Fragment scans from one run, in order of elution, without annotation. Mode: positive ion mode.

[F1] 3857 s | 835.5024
small (0-8%):
161.1339 / 164.0078 / 355.0635 / 436.3557 / 650.5164 / 747.4854
medium (8-33%):
146.9817 / 185.0769 / 207.9981 / 465.4842
large (33-100%):
184.0734 / 652.6005 / 748.4931 / 776.5944

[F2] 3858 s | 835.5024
medium (8-33%):
387.4114 / 436.4853 / 448.5151 / 449.4505 / 477.4747 / 652.7319 / 775.9606 / 816.8618
large (33-100%):
474.5086 / 475.4720 / 476.5038 / 748.6534 / 776.7550 / 817.7856

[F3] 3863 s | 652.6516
small (0-8%):
284.3256 / 285.3263 / 616.8934 / 633.0260 / 635.4177
large (33-100%):
633.8628 / 634.7444

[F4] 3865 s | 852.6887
small (0-8%):
425.4705 / 712.3836
medium (8-33%):
184.0403 / 792.7482 / 793.7299
large (33-100%):
711.7405

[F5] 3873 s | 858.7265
small (0-8%):
800.8386 / 802.3535 / 839.8754
medium (8-33%):
184.0302 / 474.4714 / 673.6655 / 717.7434 / 771.6162 / 798.7993 / 799.8705 / 816.7072 / 841.7324
large (33-100%):
815.6815 / 840.8418

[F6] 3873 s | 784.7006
small (0-8%):
97.1007 / 123.1169 / 125.0001 / 337.2725 / 339.2895 / 395.3537 / 577.5178 / 579.5248 / 601.5089 / 725.4972
medium (8-33%):
146.9819 / 207.9982 / 393.3366
large (33-100%):
184.0734

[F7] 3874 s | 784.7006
medium (8-33%):
184.0411 / 371.2906 / 448.3804 / 451.5482 / 511.4008 / 724.6080
large (33-100%):
390.3980 / 392.2759 / 393.4247 / 446.3811 / 725.6132 / 749.8290 / 766.5862 / 767.6780

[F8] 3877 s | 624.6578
small (0-8%):
266.2847 / 284.2951 / 296.3318 / 300.3266 / 302.3058 / 312.3266 / 340.3581 / 352.3942 / 356.3893 / 357.3927 / 368.3893 / 607.6116
medium (8-33%):
606.6140
large (33-100%):
624.6646

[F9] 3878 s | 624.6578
small (0-8%):
588.8225 / 607.8202
medium (8-33%):
605.8510
large (33-100%):
606.8054

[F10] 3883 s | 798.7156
small (0-8%):
95.0851 / 124.9996 / 185.0770 / 207.9980 / 337.2751 / 339.2896 / 738.5510 / 747.5099 / 780.7573
medium (8-33%):
146.9819 / 593.5852 / 615.5681
large (33-100%):
184.0733 / 739.5594

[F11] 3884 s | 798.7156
small (0-8%):
183.9670 / 413.2686 / 423.4957 / 460.4089 / 462.3632 / 593.7084 / 738.7247 / 755.6155 / 763.7057 / 779.7590
medium (8-33%):
740.5925 / 780.7368 / 781.6807
large (33-100%):
739.6138

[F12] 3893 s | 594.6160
small (0-8%):
272.3183 / 309.3596 / 310.3655 / 577.6366
medium (8-33%):
239.2471 / 300.3479 / 356.4307 / 576.7224
large (33-100%):
267.2967 / 295.3280 / 323.3732

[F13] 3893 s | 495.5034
small (0-8%):
402.4826 / 404.4757 / 419.4863 / 421.4512 / 422.4856
medium (8-33%):
420.4758 / 441.4244
large (33-100%):
440.5097

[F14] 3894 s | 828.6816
small (0-8%):
666.7518 / 768.8843 / 809.9877 / 810.8651 / 811.7083
medium (8-33%):
687.7109
large (33-100%):
183.9975

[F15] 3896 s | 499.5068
medium (8-33%):
219.0919 / 269.2356 / 297.2734 / 309.1908 / 316.9937 / 367.3176 / 411.3727 / 425.3385 / 439.3851 / 441.2668 / 443.4611 / 463.4406
large (33-100%):
481.4760 / 482.4381

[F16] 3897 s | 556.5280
small (0-8%):
171.0339 / 283.2581 / 537.9178
medium (8-33%):
185.0744 / 199.1008
large (33-100%):
395.4037 / 409.4247 / 423.4378 / 539.3064

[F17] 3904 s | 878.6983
small (0-8%):
579.7072 / 592.6523 / 695.7411 / 755.8078 / 796.8072 / 820.7662 / 835.7164 / 859.8679
medium (8-33%):
737.7711 / 817.7894 / 860.9575
large (33-100%):
184.0063 / 818.7613 / 819.7535

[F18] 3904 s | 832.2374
medium (8-33%):
149.0450 / 184.0733 / 225.0430 / 239.0952 / 266.9991 / 285.0099 / 299.0617 / 341.0179 / 359.0288 / 400.9846 / 415.0371
large (33-100%):
221.0845 / 281.0513 / 355.0700

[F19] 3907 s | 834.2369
medium (8-33%):
225.0432 / 239.0954 / 283.0488 / 285.0100 / 341.0178 / 359.0288 / 415.0372
large (33-100%):
149.0450 / 221.0847 / 281.0515 / 299.0620 / 355.0703 / 356.0709 / 357.0681

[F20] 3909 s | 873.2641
small (0-8%):
124.9993 / 148.1305 / 183.0843 / 186.0789 / 326.7355 / 434.4506 / 661.7570 / 718.5842 / 775.8179 / 787.5969 / 837.2369
medium (8-33%):
185.0765
large (33-100%):
184.0733

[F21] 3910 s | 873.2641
medium (8-33%):
492.4312 / 588.6482 / 590.8467 / 599.6965 / 619.3439 / 812.9929 / 837.9244 / 856.7501
large (33-100%):
184.1410 / 687.7887 / 813.8143 / 814.7974 / 855.0222 / 855.8990

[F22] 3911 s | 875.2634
small (0-8%):
479.5305 / 591.2108 / 734.6604 / 831.7834
medium (8-33%):
601.5608 / 689.7263 / 690.8088 / 733.6583 / 814.9244 / 819.7045 / 856.8334 / 857.8242
large (33-100%):
815.6710 / 816.6666

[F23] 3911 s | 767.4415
small (0-8%):
620.7968 / 642.7284 / 647.7620 / 668.7525 / 669.6458 / 711.7480 / 748.8282
medium (8-33%):
340.0492 / 707.6746 / 708.8436 / 749.7964 / 750.5113
large (33-100%):
375.4483 / 393.4440

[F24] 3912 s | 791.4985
small (0-8%):
645.7040 / 667.6344 / 731.6310 / 772.7870
medium (8-33%):
183.9908 / 321.9531 / 605.6317 / 649.7312 / 650.7106 / 773.9088 / 774.5659
large (33-100%):
417.4625 / 435.4741 / 606.6265

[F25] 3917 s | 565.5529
medium (8-33%):
253.2112 / 281.3232 / 297.3097 / 323.4004 / 369.4253 / 397.4645 / 536.6622 / 546.6396
large (33-100%):
309.3429 / 351.4066 / 379.4362 / 407.5000 / 425.5154 / 547.6346

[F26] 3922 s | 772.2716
small (0-8%):
167.0556 / 209.0117 / 369.1219
medium (8-33%):
147.0657 / 207.0323 / 239.0952 / 295.1034 / 299.0617 / 355.0699
large (33-100%):
149.0450 / 184.0734 / 221.0846 / 225.0430 / 281.0513

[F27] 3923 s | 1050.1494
small (0-8%):
270.3070 / 298.3385 / 506.5668 / 507.5699 / 508.5734 / 527.5866
medium (8-33%):
268.3005 / 269.3036 / 296.3318 / 297.3350
large (33-100%):
524.5771 / 525.5800 / 526.5831

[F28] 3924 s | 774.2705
medium (8-33%):
222.0056 / 222.9988 / 296.0420 / 297.0544 / 370.1453 / 371.1267 / 633.6733 / 731.6288 / 755.7495
large (33-100%):
183.9935 / 221.0023 / 295.0648 / 369.1075 / 757.0280

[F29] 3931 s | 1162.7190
medium (8-33%):
572.5442 / 574.5434 / 989.3316 / 1059.1449 / 1062.0306 / 1072.4629 / 1127.3451 / 1145.4810
large (33-100%):
525.6553 / 573.5370 / 601.5497 / 638.9259 / 1102.9670 / 1144.8494

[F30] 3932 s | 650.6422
small (0-8%):
241.1645 / 442.4014 / 444.3881 / 593.5137 / 594.6096 / 614.7776 / 633.8310
medium (8-33%):
443.3753
large (33-100%):
632.7530

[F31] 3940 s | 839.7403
small (0-8%):
522.2605 / 634.6494 / 655.6161 / 762.5060 / 781.5239
medium (8-33%):
146.9819 / 184.0734 / 774.5435
large (33-100%):
656.6311 / 780.6219

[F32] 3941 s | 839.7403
small (0-8%):
654.6413 / 656.7418 / 762.6573 / 779.8755 / 781.6589 / 792.6399 / 821.8130 / 822.8430
medium (8-33%):
698.7148
large (33-100%):
780.7268

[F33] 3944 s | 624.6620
medium (8-33%):
269.2500 / 282.3461 / 301.3660 / 325.3968 / 328.4048 / 568.5763 / 588.7321 / 605.7728 / 607.7173
large (33-100%):
267.2794 / 268.2795 / 323.3640 / 324.3826 / 606.7700

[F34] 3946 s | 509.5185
small (0-8%):
279.3445 / 300.3744
medium (8-33%):
507.8195
large (33-100%):
453.6896 / 455.4234

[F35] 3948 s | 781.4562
small (0-8%):
656.7563 / 657.7596 / 722.6407 / 725.8105 / 737.7995 / 762.8152
medium (8-33%):
340.0459 / 764.2893
large (33-100%):
389.4267 / 407.4631

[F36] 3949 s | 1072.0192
small (0-8%):
525.6273 / 1012.0473 / 1055.1667
medium (8-33%):
546.7902 / 547.7029 / 1054.0990
large (33-100%):
524.6754 / 548.7960

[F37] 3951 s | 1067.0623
medium (8-33%):
461.3362 / 487.3392 / 524.6705 / 955.7474 / 1006.2461 / 1007.2379 / 1009.1920 / 1010.2005 / 1031.1564 / 1042.7351
large (33-100%):
1011.5176 / 1032.0015 / 1048.9705 / 1049.9874

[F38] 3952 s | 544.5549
small (0-8%):
383.2915 / 471.5161 / 484.5625 / 485.4153 / 501.4341 / 528.4553
medium (8-33%):
222.1488 / 486.3111 / 487.1575 / 488.5247 / 509.3671
large (33-100%):
526.4541 / 527.4460 / 544.5610

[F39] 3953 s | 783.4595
small (0-8%):
599.6567 / 725.7335 / 764.3121
medium (8-33%):
340.0413 / 341.0159 / 342.0529 / 390.4326 / 723.5427 / 765.5556
large (33-100%):
391.4432 / 407.3951 / 408.4882 / 409.4791 / 766.5034

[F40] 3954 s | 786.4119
small (0-8%):
124.9996 / 155.9426 / 550.5959
medium (8-33%):
339.2890 / 395.3521
large (33-100%):
184.0733 / 786.4142

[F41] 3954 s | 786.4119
medium (8-33%):
339.4183 / 364.3448 / 395.4276 / 420.4329 / 550.7608 / 725.8377 / 726.8200 / 750.8906 / 769.7170
large (33-100%):
183.9964 / 392.3909 / 448.3889 / 767.7994 / 768.7750

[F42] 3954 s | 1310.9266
medium (8-33%):
700.6613 / 972.9196 / 1057.5698 / 1181.6858 / 1226.2848 / 1265.2982
large (33-100%):
727.7550 / 787.7151 / 1251.2061 / 1252.5074 / 1253.1888 / 1292.5172 / 1293.3601 / 1294.1882

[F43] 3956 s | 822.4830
medium (8-33%):
381.4581 / 409.4333 / 437.4725 / 451.4656 / 465.5004 / 493.5504 / 521.5868 / 549.5207 / 762.7545 / 805.9453
large (33-100%):
184.0252 / 763.7147 / 779.7544 / 804.9662

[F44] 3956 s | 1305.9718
medium (8-33%):
602.6434 / 693.5961 / 695.5304 / 730.6808 / 782.8270 / 1050.3435 / 1134.0961 / 1205.9618 / 1218.0095 / 1270.2039 / 1287.3417
large (33-100%):
703.0841 / 1246.0745 / 1288.3008

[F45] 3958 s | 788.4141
small (0-8%):
191.9851 / 319.8656 / 322.2223 / 601.7974 / 721.9068 / 786.7803 / 788.4220
large (33-100%):
184.0734

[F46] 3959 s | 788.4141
small (0-8%):
184.8993 / 394.1624 / 449.4885 / 603.6475 / 699.5868 / 725.8161 / 727.7879 / 728.8836 / 729.8219 / 745.8781
medium (8-33%):
647.6564 / 769.8414 / 770.9344
large (33-100%):
183.9776

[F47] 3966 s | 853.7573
small (0-8%):
146.9820 / 278.9391 / 340.0060 / 648.6389 / 670.6451 / 711.6293 / 794.6207 / 810.6074
medium (8-33%):
120.9660 / 164.0083 / 185.0769 / 690.6480 / 712.6296
large (33-100%):
184.0733

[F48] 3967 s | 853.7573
small (0-8%):
835.0027
medium (8-33%):
183.9442 / 339.9925 / 357.9608 / 451.5168 / 711.7040 / 793.7033 / 795.7719 / 809.6181 / 835.7979 / 836.7259
large (33-100%):
712.7462 / 794.6964 / 810.6450

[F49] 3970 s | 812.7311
medium (8-33%):
207.9550 / 371.2686 / 476.4219 / 479.5316 / 725.6560 / 752.7879 / 754.7800 / 777.8246 / 793.8904
large (33-100%):
474.4174 / 627.6068 / 753.7207 / 794.8292 / 795.7808

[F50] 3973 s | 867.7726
small (0-8%):
97.1012 / 185.0769 / 207.9981 / 292.2997 / 599.5035 / 662.6846 / 683.6522 / 685.6641 / 743.6342 / 849.8463
medium (8-33%):
146.9819
large (33-100%):
184.0733 / 684.6611 / 808.6544

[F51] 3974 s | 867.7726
small (0-8%):
184.0889 / 683.8373 / 684.7840 / 687.7890 / 705.8282 / 806.8094 / 809.8491 / 848.9590 / 850.9092
medium (8-33%):
743.7701 / 782.6801 / 849.9318
large (33-100%):
807.7921 / 808.7585

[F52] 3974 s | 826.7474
small (0-8%):
185.0766 / 605.5544 / 621.6165 / 627.5294 / 643.5995
medium (8-33%):
146.9819 / 222.0140 / 767.5908
large (33-100%):
184.0733

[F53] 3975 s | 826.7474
small (0-8%):
413.3832 / 749.7991
medium (8-33%):
183.9961 / 451.5004 / 479.5080 / 488.3881 / 627.5719 / 663.6831 / 725.5076 / 766.8138 / 768.6499 / 808.7970 / 809.7347
large (33-100%):
767.6642

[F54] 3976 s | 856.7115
small (0-8%):
184.7969 / 592.5899 / 796.7758 / 837.9126 / 838.8084
medium (8-33%):
715.7969
large (33-100%):
183.9666

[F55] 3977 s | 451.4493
small (0-8%):
111.0811 / 359.3724 / 361.4436 / 379.3929 / 391.3116 / 415.4815
medium (8-33%):
377.4092 / 433.4291
large (33-100%):
397.4335

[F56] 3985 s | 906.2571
medium (8-33%):
149.0449 / 225.0429 / 239.0952 / 281.0514 / 285.0098 / 299.0616 / 400.9844 / 415.0370 / 429.0887
large (33-100%):
184.0733 / 221.0845 / 341.0179 / 355.0699 / 359.0287

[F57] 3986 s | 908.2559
medium (8-33%):
225.0430 / 281.0511 / 299.0616 / 342.0181 / 343.0154 / 356.0705 / 357.0676 / 361.0263
large (33-100%):
149.0449 / 184.0733 / 221.0845 / 341.0178 / 355.0700 / 359.0288

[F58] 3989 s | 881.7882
small (0-8%):
692.8219
medium (8-33%):
185.0103 / 599.6877 / 740.7330 / 793.9160 / 796.7269 / 820.8146 / 823.7864 / 862.8780 / 864.8096
large (33-100%):
183.9810 / 821.7459 / 822.7183 / 863.9091

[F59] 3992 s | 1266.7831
medium (8-33%):
706.6996 / 1080.1251 / 1155.8975 / 1179.6165 / 1180.2968 / 1190.2388 / 1208.1798 / 1210.4368 / 1222.4814 / 1231.3159 / 1251.0914
large (33-100%):
1207.2057 / 1249.2145 / 1250.1556

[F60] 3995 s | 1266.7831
medium (8-33%):
628.5840 / 683.7604 / 705.5875 / 927.7052 / 1181.9106 / 1204.3218 / 1206.2394 / 1208.5074 / 1209.4714 / 1250.3571
large (33-100%):
629.6091 / 1207.0114 / 1248.2112 / 1249.1460

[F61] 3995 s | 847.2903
small (0-8%):
423.3083 / 424.3117 / 478.3575
medium (8-33%):
185.0772 / 774.6688
large (33-100%):
184.0733

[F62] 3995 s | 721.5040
small (0-8%):
95.0852 / 97.1010 / 100.1121 / 109.1010 / 123.1165 / 124.9997 / 343.0556 / 464.4740 / 469.1975 / 590.6619
medium (8-33%):
185.0769
large (33-100%):
184.0732

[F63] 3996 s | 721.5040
medium (8-33%):
580.5580 / 590.8586 / 594.7789 / 660.9585 / 661.6271 / 663.6817 / 665.7460 / 685.7881 / 686.7390 / 704.6571
large (33-100%):
183.9425 / 595.4697 / 702.6719 / 703.7074

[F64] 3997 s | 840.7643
small (0-8%):
95.0852 / 97.1008 / 109.1013 / 125.0001 / 146.9818 / 207.9984 / 339.2899 / 340.2949 / 368.3242 / 658.6398 / 776.5397 / 823.8258
medium (8-33%):
367.3201
large (33-100%):
184.0733

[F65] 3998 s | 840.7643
medium (8-33%):
390.2281 / 391.3282 / 452.5069 / 678.7426 / 764.6911 / 781.6273 / 782.6836 / 783.6910 / 794.6841
large (33-100%):
474.3788 / 475.4038 / 502.4332 / 503.4350 / 823.8647

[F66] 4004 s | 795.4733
small (0-8%):
654.6697 / 737.6962 / 739.6667
medium (8-33%):
183.9489 / 339.9806 / 648.7284 / 670.6000 / 735.6578 / 736.5892 / 776.7162 / 777.7781 / 778.5323
large (33-100%):
403.4390 / 421.3852

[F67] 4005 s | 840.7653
medium (8-33%):
367.3525 / 392.2424 / 677.7366 / 750.8569 / 763.7507 / 782.7011 / 793.6650 / 823.7413
large (33-100%):
390.2950 / 451.4799 / 474.4146 / 502.4526 / 781.7095 / 822.7913

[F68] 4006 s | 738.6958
medium (8-33%):
255.2324 / 451.4809 / 549.6737
large (33-100%):
283.2788 / 311.3306 / 339.3753 / 353.3769 / 423.4930 / 437.4736 / 465.5099 / 493.5488 / 521.6150 / 720.9241 / 721.7731

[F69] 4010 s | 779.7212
small (0-8%):
480.5261 / 654.7342 / 719.6506
medium (8-33%):
392.3373 / 393.4032 / 655.7337 / 721.7478 / 723.7875 / 732.7108 / 743.8878 / 761.0520 / 762.7088
large (33-100%):
744.7314 / 761.8216

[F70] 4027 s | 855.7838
medium (8-33%):
184.9319 / 441.3701 / 442.3621 / 452.5276 / 479.5858 / 480.5551 / 708.7347 / 797.7034 / 820.9050
large (33-100%):
183.9314 / 795.6959 / 796.7236 / 837.8053 / 838.7712

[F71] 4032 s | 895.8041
small (0-8%):
552.7314 / 613.5247 / 650.5836 / 678.6566 / 711.8022 / 720.7663 / 876.9475
medium (8-33%):
712.7363 / 810.6364 / 837.8179 / 878.9073
large (33-100%):
835.7766 / 836.7451 / 877.9078

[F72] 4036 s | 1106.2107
small (0-8%):
296.3318 / 297.3350 / 555.6166
large (33-100%):
552.6093 / 553.6121 / 554.6148

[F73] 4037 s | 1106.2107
small (0-8%):
536.1390 / 555.5390
large (33-100%):
553.0566 / 553.7368 / 554.4786

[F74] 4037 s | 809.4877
small (0-8%):
434.3123
medium (8-33%):
339.9885 / 792.3273
large (33-100%):
417.4435 / 435.4562

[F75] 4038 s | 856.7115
small (0-8%):
593.5321 / 797.7822 / 839.0339
medium (8-33%):
184.9891 / 839.8835
large (33-100%):
183.9709

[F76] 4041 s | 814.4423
small (0-8%):
95.0856 / 135.1164 / 185.0780 / 207.9987 / 323.9246 / 353.8820 / 364.8458 / 378.4102 / 476.3862 / 479.4827
medium (8-33%):
423.3824
large (33-100%):
184.0733 / 339.2895 / 814.4460

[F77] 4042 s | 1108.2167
small (0-8%):
296.3315 / 297.3349 / 298.3385 / 536.6045
medium (8-33%):
552.6093 / 556.6208
large (33-100%):
553.6123 / 554.6150 / 555.6174

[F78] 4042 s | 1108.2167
small (0-8%):
556.5588
medium (8-33%):
553.0260
large (33-100%):
554.0112 / 554.8027 / 555.5963

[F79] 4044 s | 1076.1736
small (0-8%):
268.3004 / 296.3316 / 506.5661 / 534.5981
medium (8-33%):
525.5798 / 553.6116
large (33-100%):
524.5766 / 552.6084

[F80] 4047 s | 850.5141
small (0-8%):
109.1016 / 125.0001 / 165.0627 / 274.9685 / 399.9963 / 400.9922 / 645.6201 / 667.6035 / 674.9419 / 732.3395 / 807.6226
medium (8-33%):
146.9820 / 791.5943
large (33-100%):
184.0733

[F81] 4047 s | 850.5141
small (0-8%):
479.5623 / 576.5806
medium (8-33%):
184.0452 / 423.3830 / 437.4759 / 451.5292 / 465.4391 / 521.6666 / 577.6310 / 807.8477 / 832.0695 / 832.8356 / 833.8271
large (33-100%):
791.6924

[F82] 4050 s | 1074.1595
small (0-8%):
856.6774 / 1016.1453
medium (8-33%):
524.7959 / 550.6894 / 716.8882 / 717.7931 / 1014.0634 / 1017.0627 / 1038.0798 / 1056.1653 / 1056.9082
large (33-100%):
487.5023 / 522.6286 / 552.7561

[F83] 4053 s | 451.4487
small (0-8%):
97.0249 / 111.0527 / 359.4071 / 361.3861 / 379.3779 / 433.3629
medium (8-33%):
377.3850
large (33-100%):
397.4248

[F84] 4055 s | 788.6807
medium (8-33%):
788.6844
large (33-100%):
184.0735 / 552.6083

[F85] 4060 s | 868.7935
small (0-8%):
451.4499 / 479.4791 / 534.5886 / 616.5165 / 661.6133 / 663.6246 / 809.6609
medium (8-33%):
146.9819 / 207.9982 / 260.9628 / 617.5282 / 685.6730
large (33-100%):
184.0733 / 810.5497

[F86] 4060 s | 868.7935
small (0-8%):
441.4301
medium (8-33%):
427.3954 / 451.5146 / 455.4478 / 465.7017 / 693.7213 / 707.7144 / 763.8489 / 783.7737 / 808.7711 / 851.0157 / 851.9653
large (33-100%):
809.8046 / 810.7021

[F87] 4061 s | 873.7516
small (0-8%):
185.0773 / 423.3087 / 451.3403 / 505.3874 / 801.6965
medium (8-33%):
184.0736
large (33-100%):
873.7520

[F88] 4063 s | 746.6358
large (33-100%):
184.0733

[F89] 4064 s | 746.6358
small (0-8%):
703.4538 / 727.8489
medium (8-33%):
183.9925 / 605.6248 / 728.8323
large (33-100%):
552.6977

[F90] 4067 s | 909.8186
small (0-8%):
100.1117 / 109.1016 / 111.1164 / 125.0002 / 186.0780 / 283.2618 / 286.9915 / 311.2957 / 614.5305 / 765.5709 / 891.8787
medium (8-33%):
185.0771 / 283.0188
large (33-100%):
184.0733

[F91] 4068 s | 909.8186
medium (8-33%):
636.6796 / 649.6703 / 650.6785 / 664.5941 / 706.7606 / 849.2105 / 849.9033 / 850.9333 / 874.0004 / 890.9180
large (33-100%):
824.7105 / 851.8408 / 891.8819 / 892.9221

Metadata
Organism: Homo sapiens
MS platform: LTQ Orbitrap Velos
Preparation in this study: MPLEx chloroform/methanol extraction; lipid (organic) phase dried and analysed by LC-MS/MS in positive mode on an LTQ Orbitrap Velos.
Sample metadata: material: Calu-3 2B4 cells; method: lipidomics, positive mode; treatment: MERS-CoV expressing RFP infection; time: 18 hours
Data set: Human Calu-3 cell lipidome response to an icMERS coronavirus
